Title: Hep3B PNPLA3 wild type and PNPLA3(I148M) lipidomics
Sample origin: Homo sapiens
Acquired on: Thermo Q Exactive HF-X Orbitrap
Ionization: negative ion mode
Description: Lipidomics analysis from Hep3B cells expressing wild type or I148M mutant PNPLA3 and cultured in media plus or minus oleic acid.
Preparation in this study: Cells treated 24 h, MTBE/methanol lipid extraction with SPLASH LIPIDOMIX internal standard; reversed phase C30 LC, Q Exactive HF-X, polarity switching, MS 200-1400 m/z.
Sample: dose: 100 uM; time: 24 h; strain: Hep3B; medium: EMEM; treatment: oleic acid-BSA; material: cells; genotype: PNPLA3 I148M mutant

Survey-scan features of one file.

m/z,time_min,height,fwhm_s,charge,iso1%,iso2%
236.1051,14.37,6.3e4,10,-,-,-
900.5289,14.39,3.3e5,9,1,47,-
214.4920,14.39,2.5e5,17,-,-,-
770.1786,14.39,1.6e5,6,-,-,-
854.5321,14.39,1.3e5,7,-,-,-
923.6470,14.40,3.1e5,20,1,47,-
1646.2311,14.40,2.4e5,13,1,106,-
1620.2153,14.40,2.1e5,21,1,83,-
884.5565,14.40,1.7e5,7,-,-,-
848.5941,14.40,1.4e5,8,-,-,-
849.5979,14.40,1.4e5,28,-,-,-
1582.2318,14.40,1.3e5,4,-,-,-
1672.2473,14.40,1.3e5,10,1,129,-
1138.7459,14.40,1.2e5,14,-,-,-
339.1999,14.40,1.1e5,58,-,-,-
511.4733,14.40,7.8e4,11,-,-,-
795.6385,14.42,2.6e5,15,-,-,-
907.5489,14.42,2.0e5,8,-,-,-
771.4917,14.42,1.8e5,7,-,-,-
1561.1877,14.42,1.7e5,13,-,-,-
888.6245,14.42,1.5e5,5,-,-,-
302.8271,14.42,9.5e4,7,-,-,-
726.6456,14.43,3.1e5,24,-,-,-
818.5890,14.43,3.0e5,27,-,-,-
994.5991,14.43,2.4e5,11,-,-,-
862.6364,14.43,1.9e5,12,-,-,-
710.6506,14.43,1.3e5,17,-,-,-
855.6112,14.43,1.2e5,7,-,-,-
208.1520,14.43,8.4e4,20,-,-,-
1506.1480,14.45,1.5e5,6,1,96,-
807.5554,14.45,1.4e5,9,-,-,-
302.8323,14.45,1.4e5,11,-,-,-
828.5165,14.46,2.9e5,8,1,72,-
1555.2145,14.46,2.0e5,6,-,-,-
1626.1676,14.46,1.3e5,11,1,90,-
910.6421,14.46,1.2e5,26,-,-,-
208.1571,14.46,7.5e4,22,-,-,-
744.9466,14.47,2.7e5,3,-,-,-
214.4870,14.47,2.3e5,6,-,-,-
852.6586,14.47,1.9e5,6,-,-,-
1600.1517,14.47,1.5e5,10,1,85,-
796.6397,14.47,9.2e4,7,-,-,-
297.1530,14.47,8.2e4,25,-,-,-
1512.0975,14.49,3.0e5,6,-,-,-
751.5258,14.49,2.1e5,6,-,-,-
942.4998,14.49,2.1e5,11,-,-,-
739.6599,14.49,2.0e5,8,-,-,-
853.6589,14.49,2.0e5,7,-,-,-
796.5676,14.49,1.9e5,8,-,-,-
839.6561,14.49,1.6e5,8,-,-,-
790.5572,14.49,1.1e5,13,-,-,-
1514.1038,14.49,9.9e4,8,-,-,-
833.0618,14.49,8.6e4,13,-,-,-
917.6131,14.50,1.8e5,6,-,-,-
825.6491,14.50,1.1e5,7,-,-,-
776.5574,14.52,2.3e5,11,-,-,-
612.5582,14.52,1.6e5,7,-,-,-
473.2822,14.52,1.5e5,23,-,-,-
1556.2185,14.52,1.1e5,9,-,-,-
766.5395,14.52,1.1e5,9,-,-,-
511.4733,14.52,8.1e4,27,-,-,-
829.5982,14.53,1.1e5,13,-,-,-
344.9788,14.53,7.2e4,7,-,-,-
888.5728,14.55,2.1e5,6,1,45,-
778.5704,14.55,1.6e5,8,-,-,-
1335.8517,14.55,1.3e5,9,-,-,-
800.6155,14.55,9.7e4,11,-,-,-
1450.8470,14.55,9.2e4,4,-,-,-
280.9829,14.55,6.2e4,9,-,-,-
962.5658,14.56,2.0e5,31,1,69,-
948.5171,14.56,1.1e5,9,-,-,-
988.5806,14.56,9.7e4,12,-,-,-
850.6005,14.56,9.3e4,12,-,-,-
824.5807,14.56,6.5e4,9,-,-,-
947.5903,14.56,5.5e4,10,-,-,-
1148.7700,14.58,1.0e5,6,1,72,-
1010.4868,14.58,5.5e4,6,-,-,-
227.0922,14.58,5.2e4,15,-,-,-
916.5710,14.59,1.1e5,13,-,-,-
786.5295,14.59,6.1e4,28,-,-,-
315.2541,14.59,5.4e4,6,-,-,-
715.6126,14.59,4.8e4,43,-,-,-
846.6004,14.61,2.2e5,7,1,58,37
688.5891,14.61,9.4e4,7,1,58,-
1166.5260,14.61,3.9e4,15,-,-,-
969.5857,14.62,1.5e5,21,1,44,-
865.5764,14.62,7.6e4,16,-,-,-
840.5702,14.62,4.4e4,13,-,-,-
482.3352,14.62,3.6e4,4,-,-,-
1062.5848,14.64,5.1e4,17,-,-,-
215.0922,14.64,3.8e4,21,-,-,-
875.5780,14.64,3.7e4,5,-,-,-
994.5983,14.65,1.3e5,22,-,-,-
1036.5701,14.65,1.2e5,21,1,60,-
917.5796,14.65,6.0e4,9,1,44,-
839.6557,14.65,6.0e4,8,-,-,-
1056.5684,14.65,4.4e4,17,-,-,-
764.5598,14.67,2.2e5,7,1,37,-
897.6323,14.67,1.8e5,16,-,-,-
214.1346,14.67,1.4e5,248,-,-,-
